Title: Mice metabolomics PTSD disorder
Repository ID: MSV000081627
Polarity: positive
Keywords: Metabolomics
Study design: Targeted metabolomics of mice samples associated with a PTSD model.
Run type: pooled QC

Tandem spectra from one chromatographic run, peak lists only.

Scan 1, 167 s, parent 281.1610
(100.078 | 26)
(102.947 | 38)
(111.960 | 76)
(112.966 | 28)
(113.976 | 45)
(115.957 | 32)
(122.073 | 100)
(130.981 | 47)
(133.912 | 35)
(139.060 | 27)
(139.957 | 27)
(139.991 | 47)
(141.971 | 26)
(142.081 | 27)
(143.947 | 31)
(144.955 | 26)
(156.004 | 32)
(157.964 | 48)
(158.971 | 42)
(165.104 | 33)
(169.985 | 59)
(169.997 | 55)
(172.955 | 34)
(173.860 | 33)
(214.961 | 38)
(227.044 | 30)
(253.168 | 70)
(281.158 | 44)

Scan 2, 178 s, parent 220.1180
(100.930 | 100)
(104.897 | 31)
(107.052 | 33)
(110.980 | 69)
(111.958 | 53)
(112.047 | 50)
(113.964 | 43)
(114.929 | 38)
(114.963 | 24)
(115.953 | 36)
(116.908 | 44)
(117.057 | 64)
(117.931 | 38)
(118.939 | 30)
(120.954 | 37)
(122.974 | 53)
(127.022 | 49)
(129.970 | 70)
(132.903 | 54)
(136.876 | 27)
(138.967 | 47)
(138.985 | 55)
(139.957 | 37)
(142.979 | 42)
(143.981 | 40)
(163.040 | 37)
(169.909 | 26)
(178.061 | 38)

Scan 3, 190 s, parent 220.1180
(100.930 | 36)
(101.989 | 49)
(103.948 | 20)
(105.012 | 22)
(110.059 | 32)
(111.003 | 22)
(111.958 | 44)
(113.963 | 37)
(114.966 | 29)
(115.050 | 26)
(115.956 | 39)
(119.047 | 47)
(120.903 | 24)
(123.901 | 28)
(127.955 | 23)
(129.973 | 100)
(135.038 | 20)
(139.956 | 28)
(140.987 | 21)
(141.876 | 27)
(142.868 | 39)
(145.005 | 52)
(148.908 | 22)
(155.973 | 24)
(180.102 | 22)
(189.928 | 31)
(204.830 | 34)
(216.794 | 30)

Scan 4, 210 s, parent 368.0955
(109.023 | 62)
(109.074 | 24)
(110.098 | 23)
(128.870 | 34)
(129.035 | 26)
(136.990 | 22)
(155.987 | 64)
(157.954 | 25)
(169.045 | 25)
(181.080 | 28)
(186.015 | 23)
(186.964 | 25)
(187.014 | 58)
(197.078 | 100)
(199.044 | 30)
(200.896 | 27)
(201.022 | 24)
(201.038 | 26)
(223.915 | 27)
(228.998 | 24)
(229.052 | 29)
(229.984 | 50)
(234.972 | 22)
(242.887 | 22)
(245.010 | 31)
(248.112 | 23)
(272.902 | 23)
(283.017 | 23)

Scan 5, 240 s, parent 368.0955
(109.028 | 47)
(110.027 | 38)
(113.058 | 48)
(125.019 | 51)
(129.971 | 42)
(143.071 | 61)
(145.962 | 67)
(156.977 | 42)
(157.032 | 38)
(157.966 | 50)
(157.985 | 39)
(158.976 | 72)
(172.956 | 47)
(175.030 | 41)
(177.076 | 45)
(188.012 | 72)
(188.073 | 54)
(197.079 | 70)
(199.051 | 59)
(213.022 | 42)
(213.072 | 88)
(215.020 | 55)
(217.028 | 41)
(219.043 | 100)
(227.051 | 49)
(271.072 | 38)
(275.065 | 38)
(305.087 | 46)

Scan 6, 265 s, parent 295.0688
(101.057 | 15)
(102.053 | 25)
(109.026 | 18)
(109.061 | 11)
(120.081 | 53)
(125.018 | 25)
(129.056 | 14)
(129.969 | 27)
(130.979 | 11)
(135.112 | 12)
(140.986 | 12)
(141.971 | 15)
(142.978 | 10)
(144.958 | 19)
(145.007 | 15)
(155.031 | 11)
(156.975 | 12)
(157.965 | 32)
(158.006 | 11)
(158.974 | 100)
(159.976 | 17)
(169.041 | 12)
(171.983 | 14)
(182.009 | 12)
(183.022 | 14)
(199.976 | 14)
(201.033 | 16)
(229.987 | 16)

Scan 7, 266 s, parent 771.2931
(184.068 | 85)
(216.006 | 78)
(289.857 | 40)
(313.127 | 39)
(319.978 | 42)
(333.861 | 65)
(348.883 | 44)
(355.954 | 32)
(392.332 | 33)
(421.127 | 37)
(423.772 | 32)
(455.348 | 66)
(456.923 | 33)
(458.842 | 37)
(458.918 | 100)
(474.886 | 68)
(496.327 | 58)
(499.923 | 39)
(541.413 | 77)
(544.906 | 34)
(549.845 | 41)
(561.791 | 36)
(574.927 | 32)
(586.370 | 48)
(603.821 | 55)
(651.821 | 58)
(661.260 | 86)
(703.733 | 40)

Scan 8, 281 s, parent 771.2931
(102.055 | 25)
(115.049 | 31)
(118.086 | 97)
(126.054 | 22)
(129.103 | 70)
(130.101 | 31)
(169.062 | 45)
(175.109 | 100)
(176.109 | 24)
(186.123 | 21)
(189.087 | 51)
(195.113 | 25)
(199.072 | 24)
(217.083 | 27)
(238.081 | 21)
(243.146 | 27)
(254.128 | 27)
(256.087 | 23)
(271.140 | 40)
(284.966 | 21)
(315.915 | 21)
(338.889 | 22)
(355.956 | 21)
(428.210 | 22)
(443.373 | 31)
(449.868 | 34)
(453.895 | 21)
(749.641 | 33)

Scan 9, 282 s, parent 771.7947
(102.057 | 37)
(115.045 | 23)
(120.081 | 53)
(125.092 | 28)
(136.072 | 23)
(175.108 | 100)
(183.111 | 29)
(190.093 | 42)
(243.140 | 35)
(274.101 | 40)
(314.119 | 31)
(359.127 | 48)
(366.991 | 22)
(371.143 | 25)
(408.436 | 28)
(412.184 | 26)
(434.001 | 25)
(505.219 | 49)
(512.975 | 29)
(514.363 | 25)
(517.242 | 22)
(520.869 | 37)
(541.212 | 25)
(561.760 | 32)
(642.386 | 39)
(677.206 | 23)
(699.324 | 25)
(723.404 | 30)

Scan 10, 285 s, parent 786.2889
(144.979 | 55)
(161.095 | 46)
(185.068 | 42)
(204.085 | 100)
(217.062 | 37)
(254.913 | 31)
(284.957 | 33)
(313.108 | 40)
(351.952 | 37)
(360.406 | 55)
(387.922 | 30)
(427.907 | 36)
(434.114 | 31)
(435.974 | 34)
(449.182 | 31)
(455.393 | 28)
(492.979 | 39)
(503.999 | 37)
(517.033 | 45)
(523.044 | 47)
(524.878 | 49)
(585.397 | 43)
(618.961 | 45)
(619.965 | 32)
(627.977 | 33)
(668.749 | 41)
(725.658 | 32)
(751.841 | 42)

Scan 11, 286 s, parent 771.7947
(173.093 | 49)
(253.103 | 45)
(269.003 | 52)
(289.144 | 34)
(294.870 | 32)
(347.127 | 27)
(357.939 | 47)
(372.938 | 33)
(389.095 | 34)
(402.897 | 34)
(413.936 | 31)
(415.969 | 38)
(430.010 | 66)
(440.889 | 51)
(440.918 | 35)
(467.154 | 31)
(505.226 | 55)
(518.987 | 49)
(551.401 | 28)
(556.906 | 27)
(585.656 | 100)
(591.396 | 52)
(593.901 | 57)
(628.568 | 37)
(705.285 | 33)
(760.765 | 40)
(762.693 | 38)
(763.012 | 51)

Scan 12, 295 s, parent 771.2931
(113.055 | 32)
(116.069 | 21)
(121.052 | 35)
(135.110 | 26)
(169.090 | 38)
(184.072 | 100)
(199.946 | 20)
(209.887 | 33)
(213.943 | 23)
(241.004 | 57)
(243.956 | 22)
(250.973 | 26)
(254.115 | 21)
(274.931 | 19)
(302.020 | 22)
(315.037 | 23)
(323.909 | 37)
(331.982 | 23)
(338.810 | 18)
(341.061 | 18)
(387.428 | 23)
(388.991 | 21)
(389.937 | 20)
(394.982 | 32)
(436.929 | 23)
(447.111 | 20)
(458.939 | 22)
(485.005 | 23)

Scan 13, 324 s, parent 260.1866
(100.932 | 20)
(101.023 | 100)
(109.002 | 15)
(111.961 | 35)
(112.970 | 12)
(113.059 | 31)
(113.977 | 17)
(115.955 | 12)
(116.925 | 11)
(117.936 | 33)
(119.027 | 14)
(120.045 | 19)
(127.953 | 22)
(128.961 | 22)
(129.068 | 11)
(129.968 | 15)
(131.068 | 23)
(131.947 | 11)
(133.007 | 15)
(141.967 | 21)
(143.003 | 23)
(143.069 | 20)
(145.085 | 32)
(145.957 | 13)
(159.066 | 24)
(160.068 | 17)
(161.002 | 15)
(184.987 | 17)

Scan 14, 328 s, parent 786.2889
(107.045 | 43)
(109.026 | 29)
(139.045 | 34)
(142.991 | 21)
(154.003 | 25)
(156.976 | 33)
(157.968 | 30)
(161.962 | 27)
(184.073 | 100)
(209.071 | 29)
(211.058 | 28)
(213.008 | 21)
(214.996 | 60)
(226.944 | 25)
(240.929 | 26)
(242.144 | 22)
(247.072 | 23)
(273.022 | 30)
(282.942 | 38)
(299.896 | 22)
(340.953 | 23)
(374.857 | 22)
(376.001 | 27)
(399.021 | 46)
(461.970 | 23)
(495.300 | 24)
(531.090 | 25)
(576.821 | 23)

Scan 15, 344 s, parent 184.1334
(100.929 | 18)
(101.023 | 19)
(101.948 | 47)
(102.890 | 11)
(105.012 | 26)
(111.937 | 33)
(111.956 | 19)
(112.989 | 29)
(113.060 | 56)
(113.933 | 7)
(113.975 | 21)
(115.004 | 36)
(115.996 | 54)
(129.017 | 13)
(130.158 | 100)
(139.110 | 15)
(142.065 | 41)
(142.981 | 25)
(155.990 | 33)
(159.006 | 14)
